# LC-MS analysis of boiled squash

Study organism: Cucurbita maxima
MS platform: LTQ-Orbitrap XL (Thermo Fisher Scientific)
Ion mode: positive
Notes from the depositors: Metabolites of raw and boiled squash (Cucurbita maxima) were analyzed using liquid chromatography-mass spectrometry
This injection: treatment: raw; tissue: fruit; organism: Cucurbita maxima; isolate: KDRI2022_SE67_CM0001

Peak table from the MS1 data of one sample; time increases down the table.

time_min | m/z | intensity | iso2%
48.27 | 522.355 | 3.6e5 | 4
48.32 | 235.175 | 2.6e5 | -
48.32 | 544.337 | 9.4e4 | -
48.32 | 376.027 | 8.6e4 | -
48.42 | 235.191 | 1.2e5 | -
48.58 | 235.186 | 2.9e5 | -
48.58 | 235.187 | 1.9e5 | -
48.61 | 235.175 | 2.4e5 | -
48.61 | 376.027 | 6.8e4 | -
48.66 | 226.159 | 2.1e5 | -
48.68 | 376.045 | 1.4e5 | -
48.73 | 376.028 | 9.4e4 | -
48.76 | 1072.222 | 1.2e5 | -
48.79 | 565.404 | 2.6e5 | 11
48.84 | 235.171 | 9.1e4 | -
48.99 | 774.565 | 9.4e4 | -
49.02 | 804.552 | 4.0e5 | -
49.02 | 625.275 | 1.7e5 | -
49.02 | 235.192 | 9.8e4 | -
49.07 | 235.175 | 2.4e5 | -
49.17 | 235.169 | 8.6e4 | -
49.20 | 796.547 | 7.9e4 | -
49.30 | 425.214 | 3.8e5 | -
49.30 | 403.232 | 7.5e4 | -
49.51 | 376.029 | 8.1e4 | -
49.56 | 327.271 | 1.8e5 | -
49.56 | 409.274 | 8.8e4 | -
49.59 | 284.295 | 4.8e5 | -
49.64 | 527.183 | 3.6e5 | 9
49.64 | 489.227 | 1.8e5 | -
49.64 | 506.254 | 1.6e5 | -
49.64 | 864.258 | 7.0e4 | 86
49.69 | 285.298 | 8.9e4 | -
49.74 | 871.181 | 4.0e5 | 52
49.77 | 235.176 | 3.0e5 | -
49.77 | 235.185 | 3.0e5 | -
49.77 | 235.175 | 1.9e5 | -
49.79 | 815.214 | 1.5e5 | 40
49.92 | 1255.815 | 2.8e5 | 39
49.92 | 617.420 | 2.6e5 | -
49.92 | 647.399 | 7.9e4 | -
49.94 | 615.404 | 5.5e5 | -
49.94 | 132.102 | 2.2e5 | -
49.94 | 1271.811 | 1.7e5 | 42
49.94 | 655.898 | 1.3e5 | -
49.94 | 341.266 | 7.2e4 | -
49.97 | 299.200 | 1.8e5 | -
49.97 | 235.191 | 1.0e5 | -
49.97 | 633.415 | 6.8e4 | -
50.02 | 429.318 | 1.0e5 | -
50.07 | 445.120 | 7.2e4 | 19
50.09 | 235.176 | 2.7e5 | -
50.09 | 655.376 | 1.2e5 | -
50.09 | 376.046 | 1.0e5 | -
50.09 | 376.028 | 8.1e4 | -
50.11 | 581.399 | 1.9e5 | -
50.11 | 463.130 | 8.0e4 | -
50.24 | 385.292 | 9.0e4 | -
50.39 | 512.415 | 8.6e4 | -
50.39 | 517.371 | 6.7e4 | -
50.47 | 235.176 | 2.3e5 | -
50.52 | 583.414 | 8.4e4 | -
50.54 | 693.418 | 1.2e5 | -
50.60 | 350.266 | 1.5e5 | -
50.60 | 553.390 | 1.4e5 | -
50.60 | 473.345 | 1.0e5 | -
50.60 | 235.168 | 9.2e4 | -
50.62 | 449.290 | 6.6e4 | -
50.75 | 413.266 | 1.9e5 | -
50.75 | 619.436 | 1.5e5 | 10
50.75 | 601.425 | 1.1e5 | -
50.75 | 641.417 | 7.8e4 | -
50.77 | 391.284 | 3.4e5 | -
50.77 | 235.185 | 2.4e5 | -
50.77 | 429.318 | 1.4e5 | -
50.77 | 618.428 | 1.2e5 | -
50.80 | 376.027 | 7.9e4 | -
50.93 | 385.292 | 1.7e5 | -
50.95 | 235.192 | 7.7e4 | -
51.08 | 341.266 | 2.7e5 | -
51.08 | 378.042 | 1.6e5 | -
51.08 | 708.466 | 1.3e5 | -
51.11 | 1153.153 | 1.0e5 | -
51.13 | 344.316 | 2.0e5 | -
51.13 | 366.298 | 1.6e5 | -
51.13 | 429.261 | 7.3e4 | -
51.26 | 235.175 | 2.6e5 | -
51.26 | 609.264 | 6.9e4 | -
51.31 | 619.436 | 4.2e5 | 11
51.31 | 618.428 | 3.1e5 | -
51.31 | 601.425 | 2.3e5 | 9
51.31 | 575.413 | 1.9e5 | -
51.31 | 368.425 | 7.6e4 | -
51.33 | 570.457 | 2.0e5 | -
51.33 | 236.178 | 2.0e5 | -
51.36 | 235.186 | 2.9e5 | -
51.36 | 235.174 | 2.7e5 | -
51.36 | 376.027 | 9.0e4 | -
51.41 | 907.535 | 3.7e5 | -
51.51 | 526.431 | 2.0e5 | -
51.54 | 908.538 | 2.1e5 | 7
51.54 | 531.386 | 1.9e5 | -
51.54 | 658.510 | 8.8e4 | -
51.56 | 707.169 | 5.3e5 | -
51.56 | 1152.652 | 8.5e4 | -
51.59 | 667.176 | 1.6e5 | -
51.61 | 723.143 | 9.4e4 | 51
51.64 | 703.214 | 4.2e5 | 25
51.66 | 709.165 | 1.8e5 | -
51.69 | 487.360 | 2.8e5 | -
51.69 | 482.405 | 2.5e5 | -
51.69 | 415.042 | 2.5e5 | 41
51.69 | 623.250 | 1.4e5 | -
51.71 | 280.263 | 3.5e5 | -
51.71 | 614.484 | 1.4e5 | -
51.71 | 427.245 | 1.3e5 | -
51.71 | 1119.630 | 9.7e4 | -
51.79 | 124.087 | 1.4e5 | -
51.79 | 235.170 | 8.4e4 | -
51.82 | 443.334 | 4.6e5 | -
51.82 | 618.428 | 3.1e5 | -
51.82 | 601.425 | 3.0e5 | 10
51.82 | 235.175 | 2.8e5 | -
51.82 | 438.379 | 2.1e5 | -
51.82 | 1109.663 | 8.6e4 | -
51.82 | 617.420 | 8.1e4 | -
51.84 | 707.462 | 3.4e5 | -
51.84 | 886.556 | 2.4e5 | -
51.87 | 235.193 | 8.4e4 | -
51.92 | 394.353 | 2.1e5 | -
51.94 | 399.308 | 6.1e5 | -
51.94 | 885.553 | 4.8e5 | -
51.94 | 377.326 | 9.7e4 | -
51.94 | 1019.747 | 8.2e4 | -
51.97 | 829.414 | 6.8e4 | -
52.04 | 425.305 | 6.9e4 | -
52.12 | 447.287 | 4.0e5 | -
52.12 | 133.097 | 1.2e5 | -
52.12 | 393.279 | 1.2e5 | -
52.12 | 380.041 | 1.1e5 | -
52.12 | 184.112 | 7.5e4 | -
52.12 | 356.285 | 7.1e4 | -
52.12 | 1123.714 | 7.0e4 | -
52.14 | 311.994 | 1.9e5 | -
52.14 | 235.191 | 1.1e5 | -
52.14 | 350.326 | 9.8e4 | -
52.14 | 378.022 | 7.4e4 | -
52.19 | 666.604 | 1.4e5 | -
52.19 | 643.588 | 1.3e5 | -
52.19 | 699.596 | 7.9e4 | -
52.24 | 1109.680 | 7.8e4 | -
52.27 | 235.192 | 8.3e4 | -
52.27 | 703.510 | 8.2e4 | -
52.35 | 553.261 | 1.3e5 | -
52.37 | 444.337 | 1.3e5 | -
52.37 | 608.267 | 9.7e4 | -
52.40 | 235.187 | 1.8e5 | -
52.40 | 378.023 | 7.3e4 | -
52.45 | 376.027 | 1.0e5 | -
52.45 | 609.302 | 8.3e4 | -
52.45 | 235.171 | 7.6e4 | -
52.47 | 309.997 | 6.4e5 | -
52.47 | 618.428 | 1.3e5 | 16
52.50 | 235.189 | 1.1e5 | -
52.50 | 235.170 | 9.1e4 | -
52.52 | 625.275 | 3.3e5 | -
52.52 | 378.044 | 1.7e5 | -
52.55 | 156.077 | 8.3e4 | -
52.55 | 609.257 | 7.3e4 | -
52.57 | 475.387 | 1.6e5 | -
52.60 | 382.029 | 3.9e5 | -
52.60 | 376.050 | 7.5e4 | -
52.62 | 235.175 | 2.7e5 | -
52.62 | 612.289 | 1.2e5 | -
52.62 | 626.279 | 1.2e5 | -
52.62 | 818.914 | 9.8e4 | -
52.62 | 309.004 | 7.9e4 | -
52.65 | 1253.532 | 2.0e5 | 41
52.65 | 601.425 | 1.1e5 | -
52.65 | 380.041 | 1.1e5 | -
52.65 | 378.024 | 6.7e4 | -
52.67 | 355.282 | 4.1e5 | -
52.67 | 579.270 | 9.5e4 | -
52.67 | 1077.263 | 9.1e4 | -
52.67 | 609.301 | 7.1e4 | -
52.75 | 235.168 | 1.2e5 | -
52.75 | 427.245 | 8.8e4 | -
52.77 | 1003.244 | 1.4e5 | -
52.80 | 1080.552 | 1.0e5 | -
52.80 | 609.257 | 8.0e4 | -
52.80 | 653.572 | 7.7e4 | -
52.80 | 415.448 | 7.4e4 | -
52.80 | 1006.242 | 6.5e4 | -
52.85 | 401.284 | 2.9e5 | -
52.85 | 1078.264 | 8.8e4 | -
52.88 | 380.041 | 1.1e5 | -
52.88 | 1005.242 | 9.5e4 | -
52.90 | 609.265 | 8.8e4 | -
52.90 | 1080.886 | 8.2e4 | -
52.98 | 559.131 | 1.2e5 | -
